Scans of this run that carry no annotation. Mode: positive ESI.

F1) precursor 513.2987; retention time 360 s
"mz","Abundance"
"513.2960","100"
"462.2654","98"
"480.2751","59"
"337.2498","35"
"463.2700","30"
"126.0202","18"
"498.2865","18"
"496.2640","16"
"333.2155","15"
"481.2776","13"
"159.1209","11"
"229.1618","11"
"133.1008","11"
"300.1177","10"
"494.2557","10"
"209.1382","10"
"474.0655","10"
"215.1772","9"
"213.1623","9"
"250.0832","9"
"426.2735","8"
"497.2859","8"
"187.1122","8"
"276.1433","8"
"211.1491","8"
"293.2301","8"
"319.2336","8"
"497.2578","8"

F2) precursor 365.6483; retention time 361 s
"mz","Abundance"
"305.1381","100"
"275.1263","69"
"365.6514","33"
"215.1066","29"
"306.1439","25"
"287.1186","24"
"252.1270","22"
"264.1268","21"
"234.1114","18"
"129.1586","16"
"245.1178","15"
"222.1167","14"
"235.1207","14"
"236.1109","13"
"149.9497","12"
"291.1136","12"
"266.1192","10"
"120.0782","9"
"209.1032","9"
"229.1184","9"
"229.0967","9"
"276.1199","8"
"310.0665","8"
"355.0060","8"
"250.1124","8"
"304.1207","8"
"121.0837","7"
"289.1098","7"

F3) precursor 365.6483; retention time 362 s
"mz","Abundance"
"305.1405","100"
"275.1291","48"
"215.1008","39"
"234.1215","38"
"264.1257","31"
"216.1123","28"
"347.2116","23"
"365.6537","20"
"122.0269","20"
"306.1295","19"
"146.0784","18"
"253.1292","18"
"237.0858","17"
"253.0930","17"
"308.0485","17"
"326.1203","17"
"209.1077","16"
"244.1103","16"
"265.1174","16"
"269.1066","16"
"353.0990","16"
"195.0892","15"
"261.0560","15"
"320.0892","15"
"358.1855","15"
"273.1279","14"
"235.1131","14"
"246.1180","14"

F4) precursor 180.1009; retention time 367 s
"mz","Abundance"
"180.0984","100"
"152.0689","78"
"98.9731","21"
"116.9827","20"
"134.0573","18"
"123.0227","15"
"162.0210","14"
"139.9694","13"
"89.0609","12"
"172.0688","11"
"153.0780","11"
"140.0007","9"
"158.9720","8"
"153.0013","8"
"176.9728","7"
"95.9722","6"
"134.8976","6"

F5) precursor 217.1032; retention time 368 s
"mz","Abundance"
"217.1017","100"
"174.0857","11"
"136.9309","10"
"174.0457","10"
"177.0116","10"
"192.8611","10"
"171.0346","10"
"185.0650","9"
"183.0339","9"
"213.9860","9"
"194.9861","8"
"128.9856","6"
"145.1033","6"
"149.0459","6"
"193.0051","5"
"212.9898","5"
"116.9804","5"

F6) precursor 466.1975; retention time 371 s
"mz","Abundance"
"466.1946","100"
"406.1781","38"
"464.2709","12"
"446.1573","10"
"223.0540","9"
"463.2514","9"
"289.0307","8"
"308.7069","7"
"204.9530","7"
"263.1061","7"
"285.1269","7"
"300.1435","7"
"310.1264","7"
"446.2741","7"
"209.1081","7"
"429.7819","7"
"170.0929","6"
"172.9102","6"
"187.1146","6"
"258.2809","6"
"397.3148","6"
"420.2521","6"
"210.1138","6"
"268.1022","6"
"77.0225","6"
"174.0242","6"
"211.0883","6"
"357.1832","6"

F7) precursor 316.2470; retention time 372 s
"mz","Abundance"
"316.2513","100"
"314.2686","27"
"85.0262","26"
"158.9945","22"
"307.1779","17"
"262.1273","17"
"234.9888","16"
"289.0174","15"
"302.1382","15"
"155.1417","15"
"148.9362","14"
"95.0823","14"
"173.0111","14"
"289.0919","14"
"297.2489","13"
"137.0804","13"
"155.0001","13"
"246.0235","13"
"111.0811","11"
"237.1672","11"
"172.0255","11"
"196.0960","11"
"258.0608","11"
"269.1053","11"
"296.2432","10"
"235.0643","9"
"247.0112","9"
"274.9612","9"

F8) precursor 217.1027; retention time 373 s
"mz","Abundance"
"217.1016","100"
"194.0875","21"
"195.0104","17"
"194.0313","16"
"153.0926","14"
"193.0550","12"
"164.9884","11"
"173.0418","11"
"188.1223","11"
"140.9990","11"
"204.0725","10"
"194.1169","9"
"161.1119","9"
"86.0937","8"
"163.1469","7"
"176.0233","7"
"155.9738","5"

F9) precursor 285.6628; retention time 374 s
"mz","Abundance"
"224.1253","100"
"215.1189","88"
"233.1313","77"
"251.1422","58"
"242.1367","47"
"272.1544","43"
"206.1107","37"
"263.1510","27"
"245.1387","26"
"260.1480","25"
"147.1150","24"
"185.0780","20"
"254.1418","20"
"274.1591","19"
"203.0980","18"
"197.1080","18"
"233.0822","16"
"234.1520","16"
"243.1347","16"
"208.1286","14"
"143.0824","13"
"90.9228","12"
"189.0796","12"
"233.8369","12"
"109.1055","12"
"161.1323","12"
"178.0200","11"
"272.1281","11"

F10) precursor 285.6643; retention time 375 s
"mz","Abundance"
"224.1215","100"
"215.1221","49"
"251.1427","47"
"272.1546","41"
"242.1326","33"
"233.1293","26"
"260.1494","23"
"206.1125","23"
"245.1394","19"
"263.1508","18"
"185.0496","13"
"225.1259","12"
"248.0512","11"
"235.1238","10"
"275.1290","10"
"253.1104","9"
"254.1439","9"
"183.0880","9"
"135.0532","9"
"191.0815","8"
"261.1446","8"
"187.0847","8"
"191.0390","8"
"221.0432","8"
"251.0906","8"
"98.9931","8"
"157.0137","8"
"252.9244","8"

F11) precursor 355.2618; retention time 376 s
"mz","Abundance"
"355.2639","100"
"157.1010","17"
"134.1016","16"
"117.0699","14"
"159.1158","13"
"353.1960","13"
"338.2594","12"
"147.1126","11"
"161.1319","11"
"248.1467","11"
"187.1494","11"
"156.0810","10"
"225.9954","10"
"273.1985","9"
"258.1685","9"
"184.0751","9"
"223.1424","8"
"276.2027","8"
"337.2574","8"
"333.0724","8"
"353.7221","8"
"174.1344","8"
"148.1215","7"
"312.8404","7"
"256.1512","7"
"305.0058","7"
"353.0159","7"
"143.0498","7"

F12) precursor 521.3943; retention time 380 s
"mz","Abundance"
"521.3975","100"
"503.3872","31"
"485.3668","28"
"465.2509","17"
"148.0023","16"
"486.3743","10"
"504.4148","9"
"214.1254","8"
"479.2379","8"
"482.2647","8"
"498.5149","7"
"519.2253","7"
"464.2740","7"
"518.3785","7"
"465.1949","7"
"219.0097","7"
"229.1556","7"
"483.2733","7"
"519.3283","6"
"246.9637","6"
"266.0755","6"
"216.9912","6"
"217.1539","6"
"442.3322","6"
"471.1598","6"
"395.1629","5"
"414.1280","5"
"131.0026","5"

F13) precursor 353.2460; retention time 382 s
"mz","Abundance"
"353.2455","100"
"245.1537","46"
"271.1690","33"
"335.2378","24"
"143.0831","21"
"253.1588","18"
"235.1476","18"
"145.0997","17"
"183.1174","16"
"227.1447","13"
"317.2284","13"
"336.2412","11"
"297.1870","10"
"184.1232","10"
"182.1088","9"
"246.1555","9"
"157.1006","8"
"209.1330","8"
"199.1425","8"
"285.1786","8"
"225.1664","8"
"299.1929","7"
"169.0991","7"
"351.2096","7"
"155.0829","7"
"119.0862","7"
"197.1291","6"
"247.7455","5"

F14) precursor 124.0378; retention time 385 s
"mz","Abundance"
"124.0387","100"
"106.0698","4"

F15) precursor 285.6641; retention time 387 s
"mz","Abundance"
"215.1186","100"
"224.1252","100"
"263.1492","54"
"233.1297","48"
"272.1555","39"
"206.1120","38"
"242.1320","34"
"197.1045","32"
"274.1544","21"
"260.1452","17"
"236.1345","16"
"203.1021","13"
"245.1391","10"
"85.0644","9"
"216.1256","9"
"254.1406","9"
"81.0744","8"
"227.1272","8"
"193.1064","8"
"170.0816","8"
"283.1237","8"
"112.9902","7"
"187.0886","7"
"233.0815","7"
"251.0949","7"
"211.0649","7"
"176.0847","7"
"266.2858","7"

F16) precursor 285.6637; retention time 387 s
"mz","Abundance"
"224.1254","100"
"215.1205","69"
"263.1483","68"
"233.1273","57"
"206.1144","43"
"272.1526","40"
"260.1494","22"
"284.1166","16"
"187.0874","16"
"254.1464","15"
"242.1331","12"
"266.2855","11"
"197.1089","11"
"151.0423","11"
"275.1306","10"
"190.0351","10"
"195.0872","10"
"167.0674","9"
"249.1153","9"
"83.0894","9"
"170.0776","9"
"274.1671","9"
"129.0682","9"
"169.0910","9"
"267.2783","9"
"213.1066","8"
"185.0909","8"
"262.8583","8"

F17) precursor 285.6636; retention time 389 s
"mz","Abundance"
"224.1220","100"
"215.1164","86"
"263.1498","81"
"272.1563","81"
"274.1508","75"
"233.1365","73"
"254.1405","63"
"233.0811","58"
"266.2766","49"
"242.1388","44"
"263.0169","37"
"211.1131","35"
"237.1475","29"
"227.0334","28"
"198.0972","25"
"236.1290","24"
"245.1357","24"
"81.0744","24"
"161.0894","24"
"174.0778","22"
"197.0504","22"
"284.1116","22"
"167.0801","22"
"243.0520","22"
"269.1086","22"
"230.0928","20"
"270.8936","20"
"115.9998","19"

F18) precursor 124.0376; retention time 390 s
"mz","Abundance"
"124.0385","100"
"80.0488","3"
"78.0333","2"
"81.0685","2"
"114.9574","2"

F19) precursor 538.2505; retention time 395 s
"mz","Abundance"
"538.2503","100"
"518.3229","28"
"502.2247","22"
"184.0706","19"
"520.2430","16"
"503.2311","9"
"519.3272","5"
"521.2360","5"
"536.3387","5"
"104.1052","4"
"500.3232","2"
"498.4915","2"
"277.1773","2"
"486.2637","2"
"124.9978","2"
"518.2595","2"
"137.0579","2"
"522.2375","2"
"86.0913","2"
"246.0128","2"
"507.4948","2"
"206.0659","2"
"518.1597","1"
"145.0965","1"
"520.3273","1"
"524.2281","1"
"166.0640","1"
"185.0796","1"

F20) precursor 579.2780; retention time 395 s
"mz","Abundance"
"538.2500","100"
"539.2521","31"
"502.2293","19"
"556.2552","15"
"520.2397","14"
"540.2530","10"
"521.2484","6"
"184.0699","6"
"503.2380","6"
"541.2387","4"
"557.2682","4"
"576.3318","4"
"542.2380","4"
"577.2719","3"
"522.2839","2"
"361.2500","2"
"538.1487","2"
"185.0759","2"
"487.2619","2"
"104.0536","2"
"213.1215","1"
"448.7745","1"
"269.1486","1"
"538.0844","1"
"562.4037","1"
"577.3699","1"
"297.1118","1"
"300.1350","1"

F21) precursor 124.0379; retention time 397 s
"mz","Abundance"
"124.0381","100"
"80.0491","10"
"78.0413","2"
"115.9563","2"

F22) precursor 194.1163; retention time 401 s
"mz","Abundance"
"194.1142","100"
"135.0406","25"
"152.9281","14"
"161.1307","10"
"117.0693","10"
"152.1109","10"
"175.1071","9"
"133.9744","8"
"135.0797","8"
"147.9978","8"
"113.9595","7"
"134.8839","7"
"136.9590","6"

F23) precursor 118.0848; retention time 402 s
"mz","Abundance"
"118.0852","100"
"98.9749","6"

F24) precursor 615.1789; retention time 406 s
"mz","Abundance"
"615.1785","100"
"556.1651","23"
"497.1505","14"
"557.1694","7"
"498.1596","4"
"496.1430","3"
"482.1263","2"
"511.1721","1"
"481.1183","1"
"558.1644","1"
"597.1625","1"
"541.1347","1"
"483.1427","1"
"499.1580","1"
"613.2202","1"
"556.0486","1"
"83.1185","1"
"555.1587","1"
"129.1006","1"
"526.1198","1"
"491.2635","1"
"494.1192","1"
"510.1642","1"

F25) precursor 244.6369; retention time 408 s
"mz","Abundance"
"233.1280","100"
"242.1346","62"
"224.1246","52"
"215.1188","38"
"206.1133","13"
"81.0688","9"
"197.1060","8"
"170.0755","8"
"190.0889","5"
"143.0564","5"
"145.1011","5"
"191.1029","5"
"225.1282","5"
"196.0918","5"
"133.1018","4"
"157.0213","4"
"188.8097","4"
"109.1031","4"
"207.1137","4"
"131.0814","3"
"239.1854","3"
"183.1190","3"
"203.0674","3"
"204.1003","3"
"121.1002","3"
"166.0063","3"
"93.0667","3"
"108.0062","3"

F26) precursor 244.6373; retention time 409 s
"mz","Abundance"
"233.1280","100"
"242.1345","63"
"224.1233","38"
"215.1188","34"
"206.1118","14"
"197.1071","13"
"233.0815","9"
"182.0992","8"
"145.0986","7"
"107.0863","6"
"163.0671","6"
"214.1604","6"
"147.0560","6"
"81.0668","5"
"149.0666","5"
"233.2885","5"
"156.0672","5"
"168.0826","5"
"170.0773","5"
"183.0842","5"
"109.0601","5"
"169.0910","5"
"176.0883","4"
"225.0279","4"
"160.0656","4"
"169.0685","4"
"185.1288","4"
"198.1721","4"

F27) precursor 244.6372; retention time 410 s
"mz","Abundance"
"242.1352","100"
"233.1313","91"
"224.1209","29"
"146.0652","20"
"146.1020","13"
"165.9542","13"
"234.1138","12"
"234.1287","12"
"153.0283","12"
"174.0869","12"
"210.0914","12"
"173.9844","12"
"236.1543","12"
"108.0865","11"
"106.0712","10"
"232.9298","10"
"112.0472","9"
"215.1166","9"
"226.1314","9"
"200.1086","8"
"167.0395","8"
"175.9739","8"
"220.0221","8"
"107.0830","7"
"120.0864","7"
"179.0838","7"
"134.1081","7"
"119.0821","7"

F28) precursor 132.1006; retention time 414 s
"mz","Abundance"
"86.0965","100"
"132.0995","82"
"121.9667","10"
"116.9697","5"

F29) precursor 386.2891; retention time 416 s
"mz","Abundance"
"386.2931","100"
"165.1621","23"
"183.1709","12"
"202.9492","11"
"291.1338","8"
"234.1620","8"
"331.0546","8"
"349.8419","8"
"97.0995","7"
"301.1234","7"
"227.1293","7"
"325.1063","7"
"147.9908","6"
"85.0243","6"
"307.1995","6"
"316.9881","5"
"230.9537","5"
"236.9814","5"
"109.0973","5"
"277.1150","5"
"309.1718","5"
"248.9644","5"
"79.0553","5"
"179.0349","5"
"195.1328","5"
"344.9618","5"
"223.1069","4"
"321.0493","4"

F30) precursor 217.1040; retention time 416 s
"mz","Abundance"
"217.1024","100"
"184.0104","12"
"174.9989","10"
"174.9802","9"
"158.0109","8"
"111.1174","7"
"174.0099","7"
"171.0836","7"
"133.9269","7"
"89.9806","6"
"132.9595","6"
"197.0972","6"
"151.9434","6"
"164.0770","6"
"168.0997","6"
"155.0719","6"
"176.0259","5"
"188.1259","5"
"207.0252","5"
"117.0692","5"
"174.9438","5"
"194.9837","4"
"207.0655","4"

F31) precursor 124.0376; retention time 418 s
"mz","Abundance"
"124.0371","100"
"80.0485","6"
"84.9585","2"
"87.9103","2"
"78.0305","2"
"113.9651","1"

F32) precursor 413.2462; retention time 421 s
"mz","Abundance"
"209.0600","100"
"397.3071","26"
"411.2955","22"
"413.2466","18"
"109.0986","12"
"205.1951","11"
"123.1151","10"
"231.1800","10"
"81.0683","8"
"149.1306","7"
"191.0484","7"
"192.0468","6"
"147.1151","6"
"85.0268","6"
"111.1132","6"
"145.0449","5"
"217.1870","5"
"189.1673","5"
"248.9749","5"
"95.0815","5"
"167.0839","5"
"291.9967","5"
"87.0402","5"
"145.1027","5"
"92.0529","4"
"171.1180","4"
"311.0830","4"
"362.2579","4"

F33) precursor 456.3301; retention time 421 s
"mz","Abundance"
"456.3313","100"
"126.0562","20"
"259.2045","18"
"133.0980","15"
"382.3109","14"
"430.2863","14"
"245.1607","14"
"454.2987","13"
"145.1032","13"
"213.1497","13"
"172.0371","12"
"185.1295","12"
"388.9660","12"
"290.9875","12"
"88.0358","11"
"303.1433","11"
"418.3361","11"
"111.0490","10"
"233.0607","10"
"99.0808","10"
"283.9283","10"
"321.1238","10"
"109.0635","9"
"209.1354","9"
"439.2759","9"
"174.0755","9"
"330.2374","9"
"436.2775","9"

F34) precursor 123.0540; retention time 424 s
"mz","Abundance"
"123.0533","100"
"113.9646","5"
"102.0341","5"
"99.9460","2"

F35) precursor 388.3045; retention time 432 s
"mz","Abundance"
"388.3097","100"
"145.0484","13"
"328.3603","12"
"85.0274","12"
"327.9927","10"
"260.0723","9"
"312.9369","9"
"181.9375","9"
"295.3651","8"
"248.0029","8"
"347.8484","8"
"131.0885","7"
"235.8511","7"
"303.0872","7"
"340.9993","7"
"159.1203","7"
"167.0023","7"
"235.1431","7"
"130.0750","7"
"181.0829","7"
"188.0714","7"
"95.0799","7"
"148.0607","7"
"270.0678","7"
"174.9842","6"
"183.8475","6"
"284.2528","6"
"237.9091","6"

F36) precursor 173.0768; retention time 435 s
"mz","Abundance"
"173.0764","100"
"131.9278","19"
"114.0557","12"
"100.9916","11"
"108.0850","11"
"139.0210","11"
"139.9851","11"
"90.9005","10"
"125.0563","10"
"131.9967","10"
"150.9882","10"
"154.9676","8"
"127.0305","7"

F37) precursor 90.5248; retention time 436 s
"mz","Abundance"
"87.0029","100"
"77.9983","51"
"88.0039","29"
"79.0194","15"
"88.0231","11"
"83.9966","7"
"87.1118","7"
"84.9930","5"
"78.9944","5"
"82.9980","4"
"78.0204","3"

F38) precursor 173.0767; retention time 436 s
"mz","Abundance"
"173.0754","100"
"152.0757","17"
"150.0173","12"
"131.9218","11"
"131.9989","9"
"128.9873","8"
"131.9512","7"
"133.9301","7"
"156.0092","6"
"157.9682","4"

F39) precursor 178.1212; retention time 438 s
"mz","Abundance"
"178.1237","100"
"131.0859","21"
"97.0672","17"
"91.9622","14"
"162.0224","13"
"98.9720","12"
"110.9719","11"
"171.9938","9"
"128.9816","8"
"153.9387","6"

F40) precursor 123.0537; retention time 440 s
"mz","Abundance"
"123.0545","100"
"99.9491","4"
"112.0339","4"
"84.1136","3"
"105.0278","3"
"115.9436","2"
"80.9473","2"

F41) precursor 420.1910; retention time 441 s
"mz","Abundance"
"420.1932","100"
"360.1694","35"
"402.1754","30"
"261.0919","15"
"405.1743","15"
"387.1550","12"
"330.1136","10"
"231.1845","10"
"316.1418","9"
"344.1399","9"
"317.1492","7"
"404.1591","7"
"358.1507","7"
"361.1718","7"
"371.2660","7"
"374.1325","7"
"365.2868","7"
"146.1022","6"
"239.1194","6"
"225.0321","5"
"289.2640","5"
"386.2300","5"
"394.0413","5"
"398.1669","5"
"358.0934","5"
"377.1739","5"
"122.0213","5"
"186.0977","5"

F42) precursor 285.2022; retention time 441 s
"mz","Abundance"
"285.2008","100"
"121.1058","8"
"221.0808","8"
"230.0137","8"
"152.0529","7"
"278.1429","7"
"198.0085","6"
"95.0852","6"
"203.0230","6"
"252.1610","6"
"113.0560","5"
"135.1193","5"
"152.0756","5"
"211.1266","5"
"262.1190","5"
"80.9457","5"
"191.0225","5"
"226.2512","5"
"268.2661","4"
"219.0832","4"
"283.2228","4"
"232.1010","4"
"141.9598","4"
"95.0467","4"
"185.0522","3"

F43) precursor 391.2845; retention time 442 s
"mz","Abundance"
"309.2606","100"
"85.0277","95"
"239.1755","63"
"372.2745","63"
"281.0772","62"
"374.2804","62"
"369.0560","59"
"337.2529","56"
"131.0717","55"
"317.9789","54"
"355.1015","49"
"145.1030","46"
"174.0385","46"
"215.1757","45"
"353.0960","45"
"371.2585","44"
"121.1076","41"
"302.8590","41"
"351.1080","41"
"310.0490","40"
"107.0821","38"
"200.1543","38"
"158.0158","36"
"159.0094","36"
"209.1567","35"
"325.9334","33"
"340.8794","33"
"225.0118","32"

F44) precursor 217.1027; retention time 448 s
"mz","Abundance"
"217.1028","100"
"194.9860","10"
"193.0085","9"
"209.0559","8"
"176.0310","8"
"162.0400","8"
"155.9674","7"
"146.9907","6"
"156.8941","6"
"208.9778","5"
"185.0073","5"
"203.0911","5"
"142.0752","5"
"149.0144","4"
"198.0407","4"
"98.9717","4"
"135.9631","4"
"201.0152","4"
"144.0526","3"
"159.0113","3"

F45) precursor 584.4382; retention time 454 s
"mz","Abundance"
"584.4366","100"
"129.1006","49"
"186.1209","26"
"84.0794","10"
"299.1355","5"
"317.2151","5"
"435.3353","5"
"260.1954","4"
"243.1653","4"
"268.2257","3"
"471.3702","3"
"345.1424","3"
"130.1036","3"
"254.1277","3"
"169.0959","3"
"211.2036","3"
"374.2413","2"
"253.1302","2"
"437.1323","2"
"371.2645","2"
"582.3290","2"
"225.1375","2"
"255.1344","2"
"112.1013","2"
"184.0733","2"
"453.3418","2"
"490.1617","2"
"531.9665","2"

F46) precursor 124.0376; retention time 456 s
"mz","Abundance"
"124.0387","100"
"113.9623","4"
"103.0240","4"
"80.0494","3"
"121.0353","3"
"99.9373","2"
"116.9694","1"

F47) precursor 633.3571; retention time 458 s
"mz","Abundance"
"633.3569","100"
"117.0702","6"
"95.0843","6"
"159.1115","5"
"156.0578","4"
"157.0985","4"
"145.0950","4"
"183.1156","4"
"517.0154","4"
"616.3752","4"
"84.0417","3"
"411.2353","3"
"473.3411","3"
"590.8261","3"
"133.0690","3"
"155.0798","3"
"384.9052","3"
"195.0829","3"
"574.1552","3"
"582.8088","3"
"140.9624","3"
"280.1014","3"
"357.0163","3"
"533.8867","3"
"93.0670","3"
"165.9911","3"
"264.2538","3"
"615.1323","3"

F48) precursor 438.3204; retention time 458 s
"mz","Abundance"
"438.3202","100"
"184.0704","13"
"391.1869","10"
"93.0681","10"
"118.0843","9"
"372.9932","9"
"288.9655","9"
"110.0959","9"
"400.9990","8"
"161.1311","8"
"396.2717","8"
"253.9098","8"
"380.3793","8"
"405.6912","8"
"436.2818","8"
"219.2048","7"
"339.1801","7"
"124.8941","7"
"217.1952","7"
"238.9620","7"
"142.9488","7"
"106.0674","7"
"294.9892","7"
"256.0009","7"
"346.9923","7"
"133.0587","6"
"241.9739","6"
"379.2496","6"

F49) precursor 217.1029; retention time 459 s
"mz","Abundance"
"217.1034","100"
"133.9338","19"
"133.9672","17"
"176.9849","10"
"185.0820","10"
"190.0253","9"
"200.9700","9"
"174.8936","9"
"173.9500","7"
"158.0115","7"
"174.9877","6"
"177.0090","5"

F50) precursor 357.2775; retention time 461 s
"mz","Abundance"
"357.2789","100"
"135.1146","26"
"95.0848","22"
"161.1332","17"
"105.1113","17"
"85.0265","16"
"195.1391","15"
"217.1960","15"
"123.1139","14"
"223.1707","14"
"355.2946","14"
"148.1259","12"
"153.0873","12"
"342.7601","11"
"149.1311","11"
"144.0992","10"
"264.2756","10"
"135.0792","10"
"215.1759","10"
"227.1789","10"
"279.2039","10"
"288.9480","10"
"175.1376","10"
"121.1035","10"
"321.0856","9"
"322.9510","9"
"184.0706","9"
"187.9846","9"

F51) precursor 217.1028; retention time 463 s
"mz","Abundance"
"217.1044","100"
"98.9727","21"
"152.9407","12"
"153.9377","11"
"156.8847","10"
"149.0381","9"
"133.9312","9"
"165.0446","9"
"144.9914","9"
"156.0813","9"
"194.0365","8"
"211.0168","8"
"176.9894","7"
"192.9817","7"
"89.9851","7"
"146.0351","7"
"167.1392","6"
"173.9149","6"
"117.0681","6"
"145.0819","5"
"116.9828","5"

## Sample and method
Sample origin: Mus musculus
MS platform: maXis
This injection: health: autism spectrum disorder model
Title: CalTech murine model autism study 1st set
